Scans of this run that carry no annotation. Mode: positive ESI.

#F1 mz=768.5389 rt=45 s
mass/charge, int [%]
376.2590, 100
393.2856, 54
768.5362, 16
751.5085, 8

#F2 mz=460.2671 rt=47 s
mass/charge, int [%]
460.2667, 100
415.2174, 38
119.0867, 26
135.0827, 9
425.3354, 7
425.2982, 6
389.3235, 5
397.3257, 3
443.2445, 3
399.8856, 3
397.3440, 3
393.2612, 3
281.1409, 3
443.1895, 2
400.0056, 2
396.9854, 2
129.0543, 2
339.9839, 2
105.0681, 1
147.0657, 1

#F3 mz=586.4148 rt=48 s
mass/charge, int [%]
586.4150, 100
569.3762, 11
569.4008, 10
465.9742, 6
87.0461, 6
405.9623, 5
195.0359, 4
203.1308, 4
261.1695, 4
551.3484, 4
551.4069, 4
175.1291, 3
233.1703, 3
117.0906, 3
551.3871, 2
526.2805, 2
291.2135, 2
568.3233, 2
526.2060, 2
233.1845, 2
319.2098, 2
59.0510, 2

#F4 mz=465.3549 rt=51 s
mass/charge, int [%]
448.2129, 100
429.3407, 23
354.1933, 18
385.2907, 14
447.3543, 9
165.0294, 7
336.0759, 7
447.3407, 6
411.3064, 4
298.1191, 4
448.1621, 3
404.9717, 3

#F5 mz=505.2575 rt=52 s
mass/charge, int [%]
505.2577, 100
447.2140, 12
393.0934, 12
444.9933, 8
353.2005, 7
337.0313, 5
449.1576, 4
408.3257, 4
384.9745, 4
195.0347, 4
59.0628, 4
407.1308, 3
470.3268, 3
425.3739, 3
447.1931, 2
383.9922, 2
378.9452, 2
408.3456, 2
346.0097, 2
293.1939, 1
391.1578, 1
236.8470, 1

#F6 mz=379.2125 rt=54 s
mass/charge, int [%]
214.9546, 100
256.9668, 36
256.9985, 36
258.9541, 30
149.0228, 26
275.0181, 23
280.1074, 20
258.9693, 19
319.0666, 17
319.0061, 17
296.9612, 16
232.0657, 14
319.0401, 13
274.9713, 12
334.9577, 9
59.0615, 8
263.2626, 8
71.0868, 6
318.9909, 4

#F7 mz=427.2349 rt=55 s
mass/charge, int [%]
427.2342, 100
59.0623, 47
232.9891, 8
410.3011, 8
391.3208, 6
381.3100, 3
320.9323, 3
195.0437, 3
323.0254, 2
234.1678, 2
391.3112, 2

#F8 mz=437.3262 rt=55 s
mass/charge, int [%]
256.9690, 100
357.2425, 74
437.3223, 53
317.0279, 24
420.3449, 15
403.3302, 15
59.0607, 14
149.0198, 13
419.3400, 11
316.9921, 10
98.9784, 9
223.1648, 8
420.3044, 7
384.2922, 7
274.9771, 6
316.9763, 5
377.0380, 4

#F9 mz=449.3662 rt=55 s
mass/charge, int [%]
393.0876, 100
337.0258, 48
260.9870, 14
431.3481, 9
431.3634, 7
403.3727, 5
151.0251, 5
261.0089, 4
236.9762, 4
413.3272, 4
413.3456, 4
389.3427, 4
273.2585, 3

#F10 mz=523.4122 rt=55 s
mass/charge, int [%]
450.1521, 100
449.1512, 28
394.0866, 27
393.0887, 22
260.9840, 12
337.0357, 11
506.2093, 9
338.0214, 6
394.1050, 6
467.1931, 5
523.4119, 5

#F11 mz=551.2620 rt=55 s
mass/charge, int [%]
551.2651, 100
59.0620, 8
534.4056, 7
446.9333, 5
195.0368, 4
516.3804, 4
490.9320, 4
491.2886, 1
430.9742, 1
343.2128, 1

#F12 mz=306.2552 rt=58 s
mass/charge, int [%]
306.2552, 100
113.0596, 15
219.1755, 11
289.1790, 5
138.0667, 4
289.1247, 3
289.2466, 3
271.1183, 3
203.1472, 3
73.0661, 2
289.2682, 2
289.1430, 2
185.9925, 2
115.0625, 1
84.0851, 1
95.0833, 1
57.0724, 1
289.2201, 1
69.0379, 1
253.2193, 1
247.0055, 1
116.9682, 1

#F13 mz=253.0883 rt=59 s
mass/charge, int [%]
195.0359, 100
116.9675, 61
59.0623, 34
253.0906, 10
134.9790, 5

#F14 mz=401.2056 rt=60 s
mass/charge, int [%]
59.0622, 100
296.9629, 16
256.9645, 14
383.2878, 13
240.2288, 11
383.3342, 10
312.1853, 9
240.1489, 8
88.0779, 6
289.0615, 6
289.0759, 6
257.1365, 5
81.0719, 5
296.9525, 4
157.1007, 4
55.0671, 4
384.3241, 3
371.2942, 3
341.1999, 3
340.9810, 3

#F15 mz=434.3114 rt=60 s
mass/charge, int [%]
434.3140, 100
314.9852, 14
337.3061, 14
59.0638, 11
399.3295, 10
320.3030, 8
417.2993, 8
399.2844, 8
320.2779, 7
241.0760, 6
195.0784, 6
347.1571, 5
417.3439, 5
320.0185, 2
269.0780, 1
417.2041, 1
417.2214, 1
381.2728, 1
343.1762, 1
100.1141, 1

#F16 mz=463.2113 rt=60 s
mass/charge, int [%]
463.2146, 100
59.0635, 29
376.2549, 17
399.3267, 8
445.3393, 6
195.0382, 4
376.2724, 4
427.3269, 4
403.1488, 4
280.9265, 2
430.1000, 2
342.0125, 2

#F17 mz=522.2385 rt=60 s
mass/charge, int [%]
449.1473, 100
393.0834, 42
522.2440, 17
337.0240, 15
260.9921, 9
505.2051, 7
505.2295, 5

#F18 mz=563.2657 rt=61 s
mass/charge, int [%]
563.2724, 100
503.3050, 16
59.0625, 15
414.2962, 4
546.3623, 3
441.3046, 3
296.2089, 2
466.3942, 2
443.0096, 2

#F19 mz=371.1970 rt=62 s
mass/charge, int [%]
268.2641, 100
59.0624, 80
371.1996, 64
315.1322, 30
195.0360, 28
116.9674, 20
175.0157, 18
175.0315, 6
85.0640, 5
225.2399, 5
88.0736, 4
250.9795, 4

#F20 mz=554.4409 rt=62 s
mass/charge, int [%]
481.1739, 100
519.4031, 53
537.4109, 41
425.1106, 25
501.3935, 24
474.3450, 9
195.0412, 9
537.2424, 9
473.3871, 6
403.3654, 6
221.1502, 6
389.3520, 5
279.2328, 4
223.1647, 4
501.3549, 4
385.3053, 4
357.2833, 4
313.1234, 3

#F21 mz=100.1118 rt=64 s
mass/charge, int [%]
55.0567, 100
83.0868, 74
100.1140, 68
53.0403, 4

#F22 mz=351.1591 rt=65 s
mass/charge, int [%]
277.0862, 100
193.0627, 25
221.0949, 22
259.0832, 18
233.0556, 15
231.0808, 15
292.9930, 12
310.0380, 10
133.0294, 10
333.2021, 8
151.1150, 5
193.0700, 5

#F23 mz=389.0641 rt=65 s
mass/charge, int [%]
195.0347, 100
116.9683, 32
371.0577, 26
389.0672, 8
134.9771, 5
372.1923, 4

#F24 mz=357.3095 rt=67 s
mass/charge, int [%]
357.3055, 100
340.3616, 59
59.0619, 56
236.9838, 34
296.9977, 24
296.9612, 19
100.1113, 17
340.1711, 15
59.0745, 8
229.9850, 8
340.2517, 5
234.9329, 4
195.9179, 4
143.0913, 3

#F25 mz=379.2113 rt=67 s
mass/charge, int [%]
214.9553, 100
280.0914, 41
256.9597, 29
100.1128, 27
258.9678, 19
73.0648, 18
333.2289, 17
149.0238, 17
101.1155, 17
154.9335, 14
258.9457, 13
361.2508, 12
55.0529, 11
161.0930, 10
149.0362, 10
145.1286, 10
361.2199, 9
83.0874, 9
172.9392, 8
121.0313, 7
305.2213, 6
217.0229, 5

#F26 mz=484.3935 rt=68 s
mass/charge, int [%]
467.3690, 100
431.3497, 61
449.3626, 54
484.3873, 42
403.3508, 33
413.3448, 29
291.2253, 20
421.3661, 15
327.2180, 10
367.2696, 9
145.1031, 8
467.4160, 7
177.1119, 7
395.3368, 6
209.1513, 6
431.3832, 6
371.3365, 5
319.2633, 5
389.3349, 5
337.2269, 4
337.2562, 4
319.2532, 4

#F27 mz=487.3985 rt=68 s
mass/charge, int [%]
416.3597, 100
406.3679, 76
434.3438, 74
470.3958, 64
263.2352, 64
427.0208, 61
232.9878, 36
281.2724, 30
487.4051, 26
452.3908, 25
398.3615, 24
195.1837, 6
163.1484, 5

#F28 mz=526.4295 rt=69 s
mass/charge, int [%]
526.4268, 100
509.3828, 38
327.2095, 32
491.3773, 29
509.4168, 26
89.0604, 22
133.0887, 21
491.3389, 10
473.3864, 9
227.2088, 9
327.1887, 8
177.1106, 8
473.3450, 6
111.0587, 6
468.3120, 3
327.2307, 3

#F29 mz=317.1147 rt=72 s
mass/charge, int [%]
317.1173, 100
256.9657, 39
196.9215, 14
282.2428, 7
300.2572, 7
98.9783, 7
196.9544, 5
246.2295, 4
69.0699, 2
81.0714, 2
59.0605, 1

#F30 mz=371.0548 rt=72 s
mass/charge, int [%]
371.0556, 100
195.0356, 58
59.0625, 47
116.9692, 40
268.2664, 23
328.9954, 21
247.0751, 15
268.9522, 11
289.1475, 8
226.9043, 7
353.0395, 4
152.9857, 3
100.1138, 2

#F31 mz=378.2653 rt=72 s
mass/charge, int [%]
100.1119, 100
378.2630, 43
279.0917, 23
257.9675, 18
83.0884, 9
361.2337, 8
256.9596, 8
201.0503, 7
255.9802, 6
55.0555, 5
83.0830, 3
300.0160, 3
275.9863, 3
274.9852, 3

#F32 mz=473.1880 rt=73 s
mass/charge, int [%]
195.0354, 100
473.1949, 16
116.9685, 12
412.9454, 4
134.9781, 4
456.3791, 4

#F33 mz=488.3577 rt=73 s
mass/charge, int [%]
488.3552, 100
471.3297, 48
359.2059, 29
233.1902, 8
89.0604, 7
133.0855, 6
121.0616, 6
277.2213, 5
165.0882, 5
471.3797, 5
209.1192, 3
486.7861, 2
428.0415, 2
271.1543, 2
177.1159, 2
321.2455, 2
435.3747, 2
417.3853, 2
147.0782, 2
195.0325, 1

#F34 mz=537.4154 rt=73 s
mass/charge, int [%]
502.3859, 100
519.3845, 81
502.4052, 80
537.4122, 78
399.3178, 71
520.4166, 61
277.2057, 59
520.3876, 51
519.4174, 51
184.0693, 48
520.2272, 46
399.2021, 36
387.2967, 35
195.0384, 31
520.2090, 31
479.1917, 29
281.0633, 22
259.0622, 22
195.0315, 19
129.0543, 15
124.9998, 15
188.1487, 12

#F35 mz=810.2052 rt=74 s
mass/charge, int [%]
616.1741, 100
810.2045, 84
557.1583, 3
793.5305, 3

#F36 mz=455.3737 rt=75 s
mass/charge, int [%]
419.3483, 100
334.9836, 84
232.9857, 75
438.3197, 64
319.2721, 55
59.0622, 52
401.3344, 49
377.3354, 47
329.0381, 44
438.3419, 38
401.3475, 24
373.3571, 24
139.1131, 22
224.1959, 18
177.1259, 16
367.3668, 12
224.1758, 9

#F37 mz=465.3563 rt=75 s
mass/charge, int [%]
429.3336, 100
465.3625, 92
447.3496, 56
430.3226, 40
59.0622, 40
420.9876, 40
293.2421, 33
222.1087, 29
195.0390, 20
104.9909, 20
100.1130, 14
195.0289, 13
339.0032, 9

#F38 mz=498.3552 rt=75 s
mass/charge, int [%]
399.2500, 100
372.9699, 34
481.3636, 34
463.3908, 19
299.1696, 14
417.3670, 13
372.9902, 11
199.0747, 11
344.9341, 9
317.2415, 9
293.2203, 9
100.1133, 7
321.2370, 7
143.0077, 6
399.2929, 5
256.9690, 4
299.1541, 3

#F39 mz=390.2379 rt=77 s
mass/charge, int [%]
390.2388, 100
195.0343, 58
196.0395, 47
116.9686, 28
306.1796, 23
372.0579, 19
117.9682, 11
222.1275, 5
57.0734, 4
223.1193, 4
373.2922, 3
134.9772, 3
355.2880, 3
311.2121, 3
222.1088, 2
135.9839, 2

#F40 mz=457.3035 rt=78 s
mass/charge, int [%]
457.3084, 100
396.9912, 24
314.9791, 21
59.0622, 16
299.1532, 14
399.2555, 11
439.3566, 8
232.9815, 7
224.1746, 5
337.2053, 5
232.9985, 4
298.9708, 3
59.0720, 2
304.2245, 2

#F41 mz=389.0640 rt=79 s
mass/charge, int [%]
195.0362, 100
116.9671, 31
371.0546, 22
389.0660, 6
134.9800, 6

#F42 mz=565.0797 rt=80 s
mass/charge, int [%]
371.0539, 100
195.0360, 24
329.0092, 10
565.0795, 6
504.1887, 4
328.9870, 4
521.3375, 4
116.9674, 3

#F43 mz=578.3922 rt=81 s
mass/charge, int [%]
520.3393, 100
184.0731, 13
578.3953, 11
502.3257, 7
104.1069, 3

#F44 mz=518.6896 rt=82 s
mass/charge, int [%]
184.0741, 100
501.3767, 34
494.3247, 32
483.3484, 27
483.3812, 24
483.3146, 19
458.3130, 18
104.1120, 18
500.3235, 16
125.0045, 15
516.3218, 15
500.3842, 14
146.0994, 10
500.2997, 10
184.1105, 9
60.0844, 7
465.3966, 5
335.2665, 4

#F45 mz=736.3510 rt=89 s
mass/charge, int [%]
542.3206, 100
618.1818, 27
483.2487, 21
676.2346, 11
676.3341, 8
542.3898, 8
674.2138, 7
617.1855, 6
195.0355, 6
676.1359, 4
616.1818, 3
618.2209, 3

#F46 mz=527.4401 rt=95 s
mass/charge, int [%]
527.4412, 100
59.0632, 25
525.7512, 3
510.4144, 3
328.2021, 3
467.1926, 3
510.3862, 3
426.1577, 2
327.1968, 2
217.0210, 2
416.0298, 1
492.3809, 1
195.0388, 1
467.3340, 1
89.0616, 1
238.9997, 1
184.0762, 1
133.0854, 1
104.1112, 1
496.3240, 1
431.0521, 1
253.2003, 1

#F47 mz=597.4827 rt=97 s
mass/charge, int [%]
498.3436, 100
597.4813, 89
535.2903, 84
497.3458, 36
479.2623, 20
59.0624, 18
496.3365, 14
184.0735, 14
104.1082, 14
518.3178, 9
537.3104, 9
480.3427, 8
459.2450, 7
580.4674, 7
420.1919, 6
476.2310, 6
513.1924, 6
185.0762, 6
162.9453, 5
459.2660, 4
561.4946, 4
431.1985, 4

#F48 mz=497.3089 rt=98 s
mass/charge, int [%]
184.0740, 100
479.3326, 48
185.0765, 31
104.1080, 23
125.0003, 7
105.1111, 7
314.2785, 6
86.0975, 5
495.7563, 4

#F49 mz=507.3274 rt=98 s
mass/charge, int [%]
507.3331, 100
496.3441, 33
459.2469, 15
184.0744, 13
478.3355, 8
462.2879, 7
104.1063, 6
496.3226, 6
195.0327, 4
459.2268, 4
313.2815, 2
331.2439, 2
478.3095, 2
125.0013, 1
505.6970, 1
490.2559, 1
479.3086, 1

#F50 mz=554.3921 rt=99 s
mass/charge, int [%]
496.3412, 100
184.0739, 18
554.3931, 10
478.3289, 9
104.1080, 4

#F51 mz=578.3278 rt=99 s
mass/charge, int [%]
578.3326, 100
520.3359, 52
518.3199, 17
184.0739, 9
104.1080, 9
459.2426, 7
462.2925, 5
526.3105, 5
480.2955, 3
560.3247, 3
536.3236, 3
462.2704, 2
478.3329, 2
403.2305, 2
502.3222, 2
519.2753, 2
576.4596, 2
221.0029, 2
266.0704, 2

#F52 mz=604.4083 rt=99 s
mass/charge, int [%]
546.3571, 100
184.0738, 10
528.3494, 6

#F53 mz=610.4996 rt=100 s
mass/charge, int [%]
575.4690, 100
557.4574, 56
593.4842, 54
279.2361, 15
539.4536, 12
277.2186, 12
403.3556, 10
355.0729, 7
389.3391, 5
461.3706, 5
539.4266, 5
297.2499, 5
435.3446, 5
445.3450, 4
401.3362, 4
496.3574, 4
373.3545, 4
435.3595, 4
391.3495, 4
184.0722, 4
575.5327, 4
441.3643, 4

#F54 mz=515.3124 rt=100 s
mass/charge, int [%]
515.3143, 100
478.3278, 21
104.1090, 10
485.7940, 5
478.2621, 5
475.2053, 5
346.0132, 4
485.7678, 4
286.9467, 4
431.1765, 4
449.1989, 3
162.9466, 3
313.2786, 3
419.1938, 2
462.4062, 2
240.1041, 2
86.0981, 2
513.6591, 2
104.1182, 2
184.0738, 1
496.3508, 1
478.2405, 1

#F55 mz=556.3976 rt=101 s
mass/charge, int [%]
498.3439, 100
521.4236, 41
503.4113, 17
497.3445, 15
539.4274, 13
184.0729, 10
526.3086, 7
556.3983, 6
391.3574, 6
185.0770, 5
480.3454, 5
104.1071, 4
485.4031, 3

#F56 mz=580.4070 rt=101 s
mass/charge, int [%]
522.3553, 100
184.0737, 46

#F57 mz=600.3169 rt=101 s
mass/charge, int [%]
518.3207, 100
600.3232, 73
459.2437, 49
437.2007, 28
540.3049, 17
583.4440, 13
262.0771, 4
104.1078, 4
203.0040, 3
146.9840, 3

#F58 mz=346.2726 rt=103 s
mass/charge, int [%]
346.2749, 100
302.0288, 51
284.0213, 32
286.2158, 19
115.1256, 15
214.0497, 13
242.0068, 9
240.0365, 9
194.0262, 8
258.0359, 8
198.0224, 8
256.0267, 7
286.0024, 7
328.0137, 6
141.0993, 6
141.0003, 5
172.9837, 5
168.0081, 5
329.0861, 5
143.0126, 5
98.9857, 5
300.0090, 4

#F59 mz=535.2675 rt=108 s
mass/charge, int [%]
59.0623, 100
476.2340, 43
195.0372, 32
517.3668, 28
414.9753, 26
518.3945, 21
414.9549, 21
414.9461, 19
477.2003, 19
363.1768, 17
256.9672, 16
292.9958, 16
475.2059, 11
255.1629, 10
232.9752, 10
229.0069, 9
221.1491, 9
475.2554, 8
500.3908, 7
104.1112, 7
431.3349, 6
183.0459, 6

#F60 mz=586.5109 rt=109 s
mass/charge, int [%]
551.4702, 100
533.4510, 51
533.4769, 36
569.4628, 36
515.4282, 28
569.4943, 26
586.5062, 22
379.3388, 14
544.3314, 13
263.2422, 13
401.3431, 13
485.2786, 12
297.2469, 11
497.4283, 11
235.2079, 10
279.2372, 10
568.3975, 10
463.2118, 9
195.0372, 8
566.3066, 8
281.2433, 7
469.3067, 7

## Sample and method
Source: Homo sapiens
Treatment: electroconvulsive therapy
Clinical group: treatment-resistant depression
Method: QTOF positive mode
Material: blood plasma
Time: about 3 weeks, before tenth ECT
Data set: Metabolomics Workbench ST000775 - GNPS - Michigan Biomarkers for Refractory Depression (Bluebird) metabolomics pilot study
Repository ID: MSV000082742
